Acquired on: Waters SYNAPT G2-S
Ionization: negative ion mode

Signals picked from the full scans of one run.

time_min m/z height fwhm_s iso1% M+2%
12.31 795.561 7.3e2 11 44 -
12.31 745.504 4.6e2 8 - -
12.33 732.560 2.0e3 7 44 -
12.33 269.248 9.6e2 3 - -
12.33 729.564 5.9e2 6 - -
12.33 832.484 5.0e2 7 - -
12.33 333.281 3.8e2 4 - -
12.34 795.547 4.2e2 5 - -
12.36 770.559 5.3e2 8 - -
12.36 295.264 4.2e2 4 - -
12.38 760.595 5.1e2 7 40 -
12.38 804.595 4.6e2 9 - -
12.38 830.666 4.4e2 17 - -
12.43 478.329 1.4e3 14 - -
12.43 700.598 6.1e2 14 - -
12.43 397.331 4.6e2 9 - -
12.43 875.471 3.7e2 16 - -
12.47 297.242 5.6e2 10 - -
12.47 718.530 3.8e2 25 66 50
12.49 830.582 7.3e2 32 - -
12.49 760.491 5.0e2 12 43 -
12.49 575.481 4.9e2 10 - -
12.51 804.559 5.0e2 7 - -
12.53 572.479 3.8e3 11 40 41
12.53 636.427 9.9e2 10 58 16
12.53 479.334 4.2e2 14 - -
12.54 536.503 2.9e3 10 40 8
12.58 554.513 7.6e2 12 39 -
12.59 590.490 9.0e2 8 40 42
12.63 828.563 3.8e2 9 - -
12.66 844.496 5.6e2 12 - -
12.66 883.523 4.4e2 6 - -
12.69 353.305 8.7e2 4 - -
12.69 771.577 5.1e2 25 - -
12.69 752.517 4.6e2 12 71 -
12.69 898.576 4.5e2 11 - -
12.69 727.620 4.0e2 16 - -
12.71 776.556 4.1e3 7 34 -
12.71 728.555 3.2e3 52 49 17
12.71 769.552 2.5e3 5 - -
